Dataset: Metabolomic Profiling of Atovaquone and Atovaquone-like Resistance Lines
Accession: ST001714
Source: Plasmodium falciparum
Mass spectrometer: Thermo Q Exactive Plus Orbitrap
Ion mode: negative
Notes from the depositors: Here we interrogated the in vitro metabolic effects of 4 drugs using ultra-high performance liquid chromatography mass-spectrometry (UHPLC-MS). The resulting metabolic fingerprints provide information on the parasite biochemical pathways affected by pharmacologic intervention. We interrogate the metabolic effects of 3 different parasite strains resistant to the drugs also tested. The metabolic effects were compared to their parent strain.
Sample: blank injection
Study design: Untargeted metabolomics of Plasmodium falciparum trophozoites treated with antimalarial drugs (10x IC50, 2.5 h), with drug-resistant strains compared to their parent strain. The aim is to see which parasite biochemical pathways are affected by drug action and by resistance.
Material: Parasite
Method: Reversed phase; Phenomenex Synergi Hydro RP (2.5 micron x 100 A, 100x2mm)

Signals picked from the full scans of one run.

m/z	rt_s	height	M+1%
451.282	1170	5.7e4	-
719.570	1170	5.1e4	-
350.282	1171	5.7e4	-
252.161	1171	2.8e5	15
290.176	1171	1.6e5	-
439.318	1171	1.3e5	29
514.372	1171	1.3e5	-
471.361	1171	1.2e5	22
257.176	1171	1.0e5	-
491.347	1171	9.0e4	-
306.184	1171	9.0e4	-
431.221	1171	8.1e4	-
501.250	1171	8.1e4	-
348.218	1171	8.0e4	-
593.527	1171	7.7e4	-
459.203	1171	7.4e4	-
445.320	1171	7.3e4	-
255.160	1171	5.8e4	-
364.250	1171	5.5e4	-
361.227	1171	5.1e4	-
576.511	1171	5.1e4	-
387.328	1172	3.6e5	-
431.335	1172	3.2e5	13
515.368	1172	2.7e5	26
740.511	1172	1.8e5	54
609.522	1172	1.5e5	35
463.337	1172	1.4e5	-
653.621	1172	1.2e5	51
597.522	1172	8.7e4	35
555.475	1172	6.5e4	-
401.266	1172	5.2e4	-
485.432	1172	5.2e4	-
314.939	1173	2.6e5	15
311.234	1173	1.5e5	-
350.897	1173	1.4e5	-
332.905	1173	1.3e5	-
422.295	1173	1.1e5	-
348.900	1173	9.8e4	-
543.363	1173	9.6e4	-
318.933	1173	8.5e4	-
336.899	1173	7.6e4	-
675.603	1173	6.9e4	-
462.341	1173	6.6e4	-
352.894	1173	6.4e4	-
426.323	1173	6.1e4	-
277.145	1174	3.6e5	17
349.227	1174	2.5e5	-
314.234	1174	1.9e5	19
350.234	1174	1.7e5	23
439.354	1174	1.6e5	30
313.250	1174	1.6e5	19
334.902	1174	1.5e5	-
328.249	1174	1.1e5	-
362.255	1174	8.6e4	-
351.224	1174	7.8e4	-
410.255	1174	6.1e4	-
329.208	1174	5.9e4	-
487.300	1174	1.3e5	26
421.271	1175	2.0e5	27
486.304	1175	7.3e4	-
838.941	1176	1.0e5	-
608.537	1176	7.2e4	-
396.972	1176	6.5e4	-
418.967	1176	2.7e5	-
313.214	1176	1.2e5	-
342.265	1176	7.9e4	-
255.197	1176	4.9e4	-
317.200	1177	2.1e5	17
412.271	1177	1.4e5	25
508.375	1177	7.5e4	-
401.258	1177	2.1e5	21
409.307	1177	1.8e5	20
269.131	1177	1.7e5	18
279.244	1177	1.6e5	16
365.281	1177	1.5e5	23
352.269	1177	7.8e4	-
321.255	1177	6.5e4	-
388.226	1177	5.3e4	-
426.306	1177	5.0e4	-
592.433	1178	5.4e4	-
370.344	1179	1.0e5	-
351.218	1179	8.3e4	-
406.321	1179	5.8e4	-
394.308	1180	3.1e5	23
469.438	1180	2.8e5	29
256.228	1180	2.2e5	16
368.244	1180	2.1e5	20
337.250	1180	1.7e5	23
338.234	1180	1.4e5	20
252.197	1180	1.4e5	18
292.205	1180	9.8e4	-
480.417	1180	9.1e4	26
427.354	1180	8.4e4	-
334.287	1180	6.7e4	-
484.448	1180	5.0e4	-
313.221	1180	3.3e5	-
370.216	1180	1.6e5	26
369.312	1180	1.1e5	-
309.255	1180	9.6e4	-
487.412	1182	2.9e5	32
601.527	1182	2.1e5	36
512.407	1182	1.5e5	31
511.375	1182	1.2e5	-
596.465	1182	9.7e4	-
529.422	1182	1.9e5	-
565.470	1182	1.8e5	32
484.412	1182	1.6e5	-
424.307	1182	1.0e5	-
479.311	1182	1.0e5	-
568.433	1182	1.0e5	32
514.422	1182	9.4e4	-
349.220	1182	8.5e4	-
528.401	1182	7.7e4	-
544.433	1182	7.6e4	40
572.465	1182	7.1e4	-
539.406	1182	6.2e4	-
655.575	1182	6.1e4	-
557.490	1182	5.5e4	-
291.197	1183	3.6e5	11
360.239	1183	3.5e5	20
389.302	1183	2.6e5	25
582.449	1183	2.3e5	35
586.480	1183	2.1e5	35
572.501	1183	2.0e5	42
326.164	1183	2.0e5	-
438.359	1183	2.0e5	29
612.331	1183	1.9e5	38
531.401	1183	1.7e5	30
459.344	1183	1.7e5	26
350.216	1183	1.6e5	-
257.166	1183	1.3e5	-
431.184	1183	1.2e5	-
517.130	1183	1.1e5	-
529.386	1183	1.1e5	32
497.396	1183	1.1e5	29
385.179	1183	1.0e5	-
501.391	1183	9.2e4	-
377.294	1183	9.0e4	-
473.230	1183	8.4e4	-
288.135	1183	8.2e4	-
598.444	1183	7.9e4	-
540.401	1183	7.9e4	-
736.508	1183	7.8e4	-
298.163	1183	7.1e4	-
355.168	1183	6.9e4	-
525.391	1183	6.6e4	-
599.428	1183	6.4e4	-
322.223	1183	6.3e4	-
660.057	1183	5.5e4	-
396.276	1183	2.2e5	21
584.465	1183	2.0e5	35
530.417	1183	1.8e5	32
499.375	1183	1.8e5	26
334.208	1183	1.5e5	-
567.438	1183	1.4e5	-
583.433	1183	1.3e5	30
387.287	1183	9.7e4	-
570.449	1183	7.5e4	-
448.174	1183	7.4e4	-
394.182	1183	7.2e4	-
457.329	1183	7.1e4	-
586.517	1183	6.9e4	-
542.417	1183	6.7e4	-
609.522	1183	6.3e4	-
515.406	1184	3.3e5	31
600.460	1184	9.5e4	-
526.422	1184	8.5e4	-
598.480	1184	8.3e4	-
566.454	1184	5.2e4	-
415.354	1184	2.4e5	22
321.218	1184	1.8e5	-
279.208	1184	1.7e5	21
320.223	1184	1.6e5	18
387.242	1184	1.2e5	27
634.480	1184	1.0e5	36
453.370	1184	9.1e4	-
638.512	1184	8.9e4	44
581.418	1184	5.1e4	-
594.449	1184	5.0e4	-
555.438	1185	2.5e5	30
535.373	1185	2.3e5	31
352.250	1185	2.3e5	21
355.260	1185	2.1e5	-
391.274	1185	1.8e5	-
403.273	1185	1.2e5	-
439.282	1185	6.7e4	-
391.255	1185	6.2e4	-
393.271	1185	5.4e4	-
636.496	1186	8.9e4	43
587.404	1186	8.2e4	-
387.236	1186	2.2e5	-
652.491	1186	8.2e4	38
650.475	1186	6.5e4	-
663.367	1186	5.7e4	-
650.512	1187	6.5e4	-
443.965	1187	3.1e5	-
696.412	1187	2.4e5	44
364.211	1187	2.0e5	20
554.417	1187	9.2e4	39
691.386	1187	8.8e4	42
888.938	1187	8.6e4	-
444.467	1187	6.1e4	-
421.970	1187	6.0e4	-
308.223	1188	2.5e5	24
427.318	1188	2.0e5	25
370.260	1188	1.8e5	18
449.174	1188	1.7e5	28
437.302	1188	1.5e5	23
283.239	1188	1.4e5	-
606.449	1188	1.2e5	32
359.211	1188	1.0e5	-
359.184	1188	9.7e4	-
405.253	1188	8.9e4	-
250.181	1188	8.2e4	-
707.570	1188	7.8e4	46
499.248	1188	5.0e4	-
494.396	1189	2.9e5	27
332.244	1189	1.9e5	20
631.481	1189	7.6e4	-
319.216	1189	5.3e4	-
400.290	1189	5.1e4	-
291.160	1189	1.5e5	16
556.306	1189	1.1e5	32
525.427	1189	6.0e4	-
484.376	1190	2.9e5	25
490.365	1190	2.6e5	34
441.297	1190	1.7e5	27
301.187	1190	1.2e5	28
356.281	1190	1.2e5	-
460.332	1190	1.2e5	24
424.355	1190	5.9e4	-
326.209	1190	5.3e4	-
474.370	1190	7.2e4	36
391.261	1190	6.7e4	41
286.202	1192	1.2e5	-
489.213	1192	8.8e4	-
300.193	1192	7.1e4	-
712.089	1192	5.1e4	-
714.086	1192	4.9e4	-
264.164	1192	3.6e5	12
476.356	1192	2.4e5	-
334.179	1192	1.2e5	-
801.209	1192	1.1e5	31
660.058	1192	1.0e5	-
254.249	1192	9.5e4	-
662.054	1192	8.1e4	-
495.863	1192	7.7e4	-
670.538	1192	6.8e4	-
518.923	1192	6.7e4	-
282.928	1192	6.3e4	-
658.061	1192	5.7e4	-
496.412	1192	5.6e4	-
468.845	1193	3.7e5	9
560.825	1193	3.5e5	19
265.228	1193	3.2e5	16
462.854	1193	3.1e5	13
316.908	1193	3.0e5	-
297.218	1193	2.5e5	17
504.890	1193	2.5e5	-
491.869	1193	2.3e5	-
558.828	1193	2.1e5	14
493.866	1193	1.9e5	-
441.370	1193	1.9e5	30
506.887	1193	1.8e5	-
427.282	1193	1.8e5	24
453.332	1193	1.6e5	26
474.879	1193	1.5e5	-
476.876	1193	1.3e5	-
564.819	1193	1.3e5	-
502.893	1193	1.2e5	-
383.292	1193	9.4e4	-
472.882	1193	8.7e4	-
516.926	1193	8.5e4	-
301.205	1193	7.1e4	-
280.931	1193	7.0e4	-
799.213	1193	5.9e4	-
673.528	1193	5.5e4	-
478.873	1193	5.2e4	-
426.342	1193	5.2e4	-
373.263	1193	1.3e5	26
489.872	1193	1.1e5	-
656.026	1193	8.0e4	-
322.203	1193	7.9e4	-
508.884	1193	7.7e4	-
658.023	1193	7.7e4	-
337.286	1194	3.5e5	23
395.255	1194	1.6e5	21
785.533	1194	7.2e4	54
671.569	1194	6.9e4	42
330.229	1194	3.5e5	20
328.213	1194	2.9e5	17
335.271	1194	1.7e5	-
654.543	1194	1.6e5	42
328.250	1194	1.5e5	20
271.192	1194	7.8e4	-
515.331	1194	7.7e4	-
318.184	1195	2.6e5	15
501.250	1195	1.0e5	-
509.360	1195	9.4e4	30
337.208	1196	1.1e5	-
351.302	1196	9.8e4	-
526.386	1196	6.6e4	-
283.192	1196	5.4e4	-
250.145	1197	1.6e5	-
336.214	1197	6.4e4	-
390.248	1197	5.6e4	-
313.079	1198	3.7e5	-
463.318	1198	1.7e5	27
457.365	1198	1.6e5	29
334.216	1198	6.8e4	-
314.078	1198	6.6e4	-
298.239	1198	6.1e4	-
439.274	1198	5.9e4	-
372.287	1198	5.7e4	-
493.329	1198	5.0e4	-
264.197	1199	3.1e5	17
401.258	1199	1.9e5	26
340.250	1199	1.8e5	-
511.375	1199	1.1e5	-
938.935	1199	7.6e4	-
469.465	1199	7.0e4	-
480.389	1199	6.9e4	-
592.433	1199	6.9e4	37
407.292	1199	6.1e4	-
255.197	1199	5.6e4	-
535.248	1199	5.2e4	-
315.076	1199	5.1e4	-
468.964	1199	3.5e5	-
320.200	1199	2.9e5	16
365.281	1199	1.8e5	24
332.223	1199	1.7e5	21
413.197	1199	1.3e5	-
301.250	1199	6.7e4	-
446.969	1199	6.6e4	-
445.321	1199	6.1e4	-
347.234	1200	3.4e5	23
277.145	1200	1.9e5	19
656.559	1200	1.1e5	39
432.349	1200	5.7e4	-
292.192	1200	3.3e5	17
433.346	1200	2.3e5	23
479.385	1200	2.2e5	-
263.165	1200	1.3e5	-
338.271	1200	1.2e5	25
337.227	1200	7.2e4	-
430.329	1200	5.3e4	-
296.223	1201	2.4e5	18
329.281	1201	1.4e5	-
257.176	1201	7.0e4	-
323.271	1201	6.2e4	-
336.255	1201	5.4e4	-
453.298	1202	1.7e5	27
411.287	1203	3.4e5	27
484.376	1203	1.5e5	30
451.318	1203	1.4e5	-
460.332	1203	1.0e5	-
332.200	1203	8.1e4	-
556.306	1203	6.9e4	29
508.412	1203	6.5e4	-
424.355	1203	6.4e4	-
413.339	1203	5.4e4	-
384.276	1203	5.2e4	-
288.218	1203	2.4e5	17
314.234	1203	1.6e5	20
429.370	1203	1.4e5	26
387.242	1203	1.3e5	-
380.245	1203	9.0e4	-
405.276	1203	8.4e4	-
660.551	1203	7.7e4	37
616.544	1203	7.5e4	46
330.265	1203	6.8e4	-
486.428	1203	5.8e4	-
429.253	1203	5.0e4	-
405.253	1204	1.4e5	18
310.239	1205	2.5e5	23
269.212	1205	6.8e4	-
354.265	1205	3.4e5	21
302.189	1205	2.7e5	18
399.323	1205	2.4e5	25
471.381	1205	2.2e5	28
533.432	1205	1.9e5	31
429.297	1205	1.7e5	-
459.203	1205	1.1e5	29
447.336	1205	1.0e5	28
493.365	1205	1.0e5	30
350.217	1205	7.1e4	-
335.234	1205	6.9e4	-
638.548	1205	6.6e4	47
339.302	1205	6.5e4	-
537.426	1205	5.2e4	-
561.446	1206	1.1e5	31
309.255	1206	9.5e4	-
345.232	1206	8.5e4	-
511.412	1206	7.9e4	-
560.450	1206	5.8e4	-
465.370	1206	5.1e4	-
517.439	1206	9.3e4	-
640.256	1206	6.1e4	38
869.534	1206	5.9e4	55
253.142	1206	5.5e4	-
